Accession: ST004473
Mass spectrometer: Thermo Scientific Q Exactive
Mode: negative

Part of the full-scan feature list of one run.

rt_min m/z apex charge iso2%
2.67 118.030 8.2e4 - -
2.67 92.034 7.1e4 - -
2.67 132.045 6.5e4 - -
2.67 144.975 5.0e4 - -
2.68 421.227 2.4e5 1 -
2.68 132.082 1.1e5 - -
2.68 99.926 1.0e5 - -
2.68 232.979 8.7e4 - -
2.68 212.129 6.6e4 - -
2.68 510.224 6.4e4 - -
2.68 436.291 6.2e4 - -
2.68 266.078 6.1e4 - -
2.68 173.118 5.8e4 - -
2.68 427.287 5.8e4 - -
2.68 639.502 5.7e4 - -
2.68 176.072 5.6e4 - -
2.68 102.020 5.5e4 - -
2.68 118.005 5.3e4 - -
2.68 419.302 5.1e4 - -
2.68 155.947 4.3e4 - -
2.69 445.199 2.4e5 1 -
2.69 130.944 2.4e5 - -
2.69 223.028 2.1e5 - -
2.69 74.024 1.2e5 - -
2.69 150.002 1.2e5 - -
2.69 309.102 1.1e5 - -
2.69 149.061 9.6e4 - -
2.69 213.150 9.4e4 - -
2.69 166.014 7.1e4 - -
2.69 196.025 7.1e4 - -
2.69 165.056 6.7e4 - -
2.69 181.992 6.2e4 - -
2.69 117.929 6.2e4 - -
2.69 199.098 5.7e4 - -
2.69 279.164 5.5e4 - -
2.69 203.054 4.5e4 - -
2.69 713.576 4.3e4 - -
2.69 517.202 4.2e4 - -
2.70 101.024 3.7e5 - -
2.70 156.991 1.1e5 - -
2.70 100.934 1.1e5 - -
2.70 200.093 9.2e4 - -
2.70 116.921 9.1e4 - -
2.70 137.024 8.7e4 - -
2.70 149.009 7.2e4 - -
2.70 173.957 6.4e4 - -
2.70 94.951 5.7e4 - -
2.70 132.923 5.1e4 - -
2.70 465.105 4.7e4 - -
2.70 112.999 4.6e4 - -
2.70 167.108 4.5e4 - -
2.70 110.025 4.5e4 - -
2.70 213.052 4.4e4 - -
2.70 303.233 4.0e4 - -
2.70 117.004 3.8e4 - -
2.70 241.145 3.6e4 - -
2.71 142.917 3.8e5 - -
2.71 151.040 1.6e5 - -
2.71 114.936 1.5e5 - -
2.71 107.050 7.9e4 - -
2.71 149.024 7.2e4 - -
2.71 116.934 6.5e4 - -
2.71 99.045 6.3e4 - -
2.71 159.066 5.6e4 - -
2.71 92.051 5.3e4 - -
2.71 141.011 5.0e4 - -
2.71 315.254 4.8e4 - -
2.71 234.158 4.2e4 - -
2.71 326.111 4.1e4 - -
2.71 120.045 4.0e4 - -
2.72 213.015 1.1e5 - -
2.72 181.018 7.1e4 - -
2.72 105.979 6.3e4 - -
2.72 217.042 5.3e4 - -
2.72 87.003 4.8e4 - -
2.72 197.020 4.4e4 - -
2.72 162.056 3.7e4 - -
2.73 165.041 4.0e5 - -
2.73 169.098 3.8e5 1 -
2.73 142.087 3.0e5 1 -
2.73 417.048 2.1e5 - -
2.73 131.071 1.8e5 - -
2.73 187.098 1.2e5 - -
2.73 118.918 6.5e4 - -
2.73 183.005 6.0e4 - -
2.73 285.207 5.3e4 - -
2.73 158.956 4.3e4 - -
2.73 101.981 3.6e4 - -
2.74 190.051 4.1e5 1 -
2.74 140.919 3.4e5 - -
2.74 491.359 3.4e5 1 -
2.74 218.046 2.2e5 - -
2.74 182.046 2.0e5 - -
2.74 225.062 1.8e5 - -
2.74 146.061 9.2e4 - -
2.74 94.030 8.0e4 - -
2.74 181.009 7.8e4 - -
2.74 405.286 6.9e4 - -
2.74 145.051 6.5e4 - -
2.74 298.157 4.7e4 - -
2.74 192.067 4.6e4 - -
2.74 157.051 4.5e4 - -
2.74 168.067 4.4e4 - -
2.74 142.051 4.4e4 - -
2.74 177.997 3.8e4 - -
2.75 106.041 3.9e5 - -
2.75 336.899 1.2e5 - -
2.75 138.056 7.9e4 - -
2.75 91.030 5.2e4 - -
2.75 105.046 5.1e4 - -
2.75 110.036 4.3e4 - -
2.75 123.056 4.3e4 - -
2.75 159.103 4.0e4 - -
2.76 154.015 1.6e5 - -
2.76 395.244 1.1e5 1 -
2.77 167.036 5.1e4 - -
2.77 278.001 3.9e4 - -
2.78 195.033 1.0e5 - -
2.78 108.022 7.1e4 - -
2.79 121.072 6.3e4 - -
2.79 120.987 5.8e4 - -
2.79 183.066 4.1e4 - -
2.79 466.302 4.0e4 - -
2.79 489.213 4.0e4 - -
2.80 122.033 3.8e5 - -
2.81 252.884 1.8e5 - -
2.81 196.994 1.1e5 - -
2.81 136.017 6.5e4 - -
2.81 217.062 4.3e4 - -
2.82 100.004 8.4e4 - -
2.82 122.025 6.4e4 - -
2.82 113.061 5.7e4 - -
2.82 120.987 5.6e4 - -
2.82 272.884 5.0e4 - -
2.82 80.893 4.9e4 - -
2.82 299.027 4.4e4 - -
2.83 128.072 5.8e4 - -
2.84 137.987 1.1e5 - -
2.84 514.284 8.2e4 - -
2.84 165.019 5.8e4 - -
2.84 401.041 3.9e4 - -
2.85 155.083 6.2e4 - -
2.85 178.844 5.3e4 - -
2.85 160.954 4.3e4 - -
2.86 857.520 8.2e4 1 -
2.86 236.953 3.9e4 - -
2.88 209.046 1.2e5 - -
2.88 339.928 4.2e4 - -
2.89 254.882 1.8e5 - -
2.89 180.842 5.0e4 - -
2.89 94.951 4.9e4 - -
2.89 80.894 4.1e4 - -
2.90 254.982 5.5e4 - -
2.90 357.062 5.4e4 - -
2.90 78.896 4.1e4 - -
2.91 248.080 6.2e4 - -
2.92 251.013 7.5e4 - -
2.92 147.066 3.7e4 - -
2.93 393.278 3.6e5 1 31
2.93 327.077 9.5e4 - -
2.93 790.540 8.0e4 1 -
2.93 309.102 7.3e4 - -
2.93 206.082 5.2e4 - -
2.93 192.067 4.8e4 - -
2.93 183.041 4.2e4 - -
2.94 766.540 2.9e5 1 13
2.94 762.509 2.3e5 1 -
2.94 738.509 1.7e5 1 -
2.94 764.525 6.2e4 1 -
2.94 97.965 4.4e4 - -
2.95 70.946 1.7e5 - -
2.95 72.943 1.5e5 - -
2.95 195.976 1.1e5 - -
2.95 142.973 1.0e5 - -
2.95 140.976 9.8e4 - -
2.95 193.979 8.8e4 - -
2.95 111.009 3.8e4 - -
2.95 116.004 3.6e4 - -
2.96 71.014 2.2e5 - -
2.96 92.025 7.7e4 - -
2.96 171.056 5.3e4 - -
2.96 130.996 5.2e4 - -
2.96 164.072 4.2e4 - -
2.97 330.919 3.5e5 1 40
2.97 258.921 2.4e5 - -
2.97 132.900 2.2e5 - -
2.97 868.608 1.9e5 1 12
2.97 840.577 1.9e5 1 14
2.97 816.532 1.7e5 1 24
2.97 172.040 1.5e5 - -
2.97 198.954 1.4e5 - -
2.97 276.932 1.4e5 - -
2.97 844.564 1.3e5 1 30
2.97 276.978 1.2e5 - -
2.97 241.031 1.2e5 - -
2.97 242.176 1.2e5 - -
2.97 816.576 1.1e5 1 22
2.97 840.533 1.1e5 1 -
2.97 864.576 1.0e5 1 24
2.97 792.532 8.9e4 1 -
2.97 108.902 8.6e4 - -
2.97 329.923 8.6e4 - -
2.97 128.999 8.1e4 - -
2.97 224.068 8.0e4 - -
2.97 300.968 6.9e4 - -
2.97 311.912 6.9e4 - -
2.97 252.942 6.8e4 - -
2.97 110.899 5.5e4 - -
2.97 257.925 4.9e4 - -
2.97 842.555 4.7e4 - -
2.97 844.608 4.7e4 1 -
2.97 278.975 4.7e4 - -
2.97 243.028 4.3e4 - -
2.97 892.608 4.0e4 - -
2.97 714.509 4.0e4 - -
2.97 868.564 3.8e4 - -
2.98 98.967 3.9e5 - -
2.98 115.004 3.3e5 - -
2.98 312.909 2.9e5 1 44
2.98 96.922 2.5e5 - -
2.98 130.957 1.9e5 - -
2.98 88.004 1.3e5 - -
2.98 204.015 1.1e5 - -
2.98 130.015 1.1e5 - -
2.98 242.104 8.2e4 - -
2.98 195.033 6.3e4 - -
2.98 446.106 5.1e4 - -
2.98 214.988 4.7e4 - -
2.99 173.004 2.2e5 - -
2.99 197.808 1.2e5 - -
2.99 138.876 1.2e5 - -
2.99 195.811 8.8e4 - -
2.99 132.954 8.7e4 - -
2.99 175.001 8.1e4 - -
2.99 220.971 5.9e4 - -
2.99 199.805 5.4e4 - -
2.99 225.026 5.0e4 - -
2.99 132.868 4.2e4 - -
3.00 152.884 1.3e5 - -
3.00 133.014 6.9e4 - -
3.00 266.804 5.2e4 - -
3.00 154.881 4.4e4 - -
3.00 870.587 3.8e4 - -
3.00 138.890 3.7e4 - -
3.01 252.979 1.5e5 - -
3.01 150.887 1.4e5 - -
3.01 164.838 5.8e4 - -
3.02 209.934 2.3e5 1 40
3.02 164.839 1.7e5 - -
3.02 166.837 5.1e4 - -
3.03 116.973 2.2e5 - -
3.03 162.842 1.8e5 - -
3.03 74.962 1.7e5 - -
3.03 166.835 6.4e4 - -
3.04 250.982 4.0e5 - -
3.04 194.906 3.3e5 - -
3.04 166.984 1.3e5 - -
3.04 288.909 1.2e5 - -
3.04 196.994 1.2e5 - -
3.04 268.801 9.6e4 - -
3.04 157.999 8.0e4 - -
3.04 293.029 7.0e4 - -
3.04 212.929 6.2e4 - -
3.04 270.798 5.9e4 - -
3.04 131.071 5.3e4 - -
3.05 286.912 2.8e5 - -
3.05 252.884 2.8e5 - -
3.05 254.882 2.6e5 - -
3.05 232.925 2.6e5 - -
3.05 136.893 5.7e4 - -
3.05 114.020 5.5e4 - -
3.05 294.931 5.2e4 - -
3.05 251.981 3.6e4 - -
3.06 189.861 6.7e4 - -
3.06 151.061 6.6e4 - -
3.06 195.906 4.6e4 - -
3.07 118.970 7.7e4 - -
3.07 76.959 6.6e4 - -
3.07 217.003 3.8e4 - -
3.08 105.038 6.7e4 - -
3.09 287.912 4.1e4 - -
3.09 332.860 4.0e4 - -
3.10 235.954 3.2e5 - -
3.10 94.951 7.2e4 - -
3.10 102.056 6.4e4 - -
3.10 209.949 6.0e4 - -
3.10 296.929 5.8e4 - -
3.10 278.001 5.7e4 - -
3.10 191.859 4.1e4 - -
3.11 136.878 1.4e5 - -
3.11 131.091 1.3e5 - -
3.11 156.991 1.1e5 - -
3.11 236.953 4.9e4 - -
3.11 125.900 4.3e4 - -
3.12 154.948 2.6e5 - -
3.12 138.876 1.2e5 - -
3.12 119.035 1.2e5 - -
3.12 71.013 1.1e5 - -
3.12 330.862 4.1e4 - -
3.12 313.931 3.8e4 - -
3.13 113.022 1.3e5 - -
3.13 263.097 6.2e4 - -
3.14 95.011 6.6e4 - -
3.14 167.066 6.5e4 - -
3.14 117.075 5.7e4 - -
3.14 120.020 5.3e4 - -
3.14 121.014 5.1e4 - -
3.15 200.889 4.0e4 - -
3.16 173.957 3.9e4 - -
3.17 95.010 7.1e4 - -
3.18 172.958 3.7e5 - -
3.18 126.905 3.6e5 - -
3.18 158.124 3.1e5 - -
3.18 88.978 4.5e4 - -
3.19 157.997 3.9e5 - -
3.19 179.038 3.7e5 - -
3.19 95.980 2.4e5 - -
3.19 123.902 9.1e4 - -
3.19 86.025 8.1e4 - -
3.19 176.984 5.3e4 - -
3.20 108.996 3.0e5 - -
3.20 138.876 1.0e5 - -
3.20 241.073 6.2e4 - -
3.20 100.986 5.1e4 - -
3.20 195.089 4.1e4 - -
3.21 113.024 8.4e4 - -
3.21 169.017 7.9e4 - -
3.21 132.921 4.0e4 - -
3.21 142.996 3.9e4 - -
3.21 180.926 3.8e4 - -
3.23 158.125 4.1e5 - -
3.23 156.965 5.3e4 - -
3.23 85.974 3.9e4 - -
3.24 94.951 6.8e4 - -
3.24 198.892 5.3e4 - -
3.24 232.979 4.2e4 - -
3.25 181.009 7.2e4 - -
3.25 158.038 6.3e4 - -
3.25 122.025 5.5e4 - -
3.27 96.977 1.6e5 - -
3.28 163.040 3.2e5 1 -
3.28 95.010 7.9e4 - -
3.28 180.067 5.6e4 - -
3.28 96.985 4.9e4 - -
3.28 91.030 4.6e4 - -
3.28 97.041 4.4e4 - -
3.29 72.009 5.5e4 - -
3.29 72.993 4.3e4 - -
3.30 190.087 1.9e5 - -
3.30 157.053 1.8e5 - -
3.32 188.018 7.3e4 - -
3.34 303.233 5.2e4 - -
3.35 160.065 1.7e5 - -
3.35 158.081 4.9e4 - -
3.35 157.077 4.0e4 - -
3.36 156.065 1.5e5 - -
3.37 158.082 5.9e4 - -
3.37 158.090 5.7e4 - -
3.37 160.061 3.7e4 - -
3.38 157.053 2.3e5 - -
3.39 95.025 4.2e5 - -
3.40 156.046 1.4e5 - -
3.40 215.083 6.5e4 - -
3.41 361.065 7.3e4 - -
3.41 169.041 6.4e4 - -
3.42 257.240 4.6e4 - -
3.43 132.045 1.3e5 - -
3.43 218.082 1.2e5 - -
3.43 190.949 4.3e4 - -
3.43 299.202 4.1e4 - -
3.43 267.091 4.0e4 - -
3.44 309.280 4.7e4 - -
3.45 159.001 1.1e5 - -
3.45 158.084 7.4e4 - -
3.45 158.032 4.5e4 - -
3.46 159.058 3.1e5 - -
3.46 143.990 2.1e5 1 -
3.46 169.077 1.1e5 - -
3.46 257.240 9.8e4 - -
3.46 283.111 8.6e4 1 -
3.46 188.952 6.2e4 - -
3.46 297.280 5.3e4 - -
3.46 343.286 4.2e4 - -
3.46 146.050 3.9e4 - -
3.46 120.057 3.8e4 - -
3.47 159.000 1.2e5 - -
3.47 311.296 1.1e5 - -
3.47 92.025 5.0e4 - -
3.47 107.036 4.5e4 - -
3.48 176.072 3.1e5 - -
3.48 280.236 2.1e5 - -
3.48 145.042 7.5e4 - -
3.49 157.053 2.3e5 - -
3.49 248.998 1.5e5 - -
3.49 336.899 1.0e5 1 -
3.49 165.078 3.8e4 - -
3.50 277.217 1.6e5 - -
3.50 442.333 1.0e5 - -
3.51 415.305 4.3e4 - -
3.52 144.100 2.0e5 - -
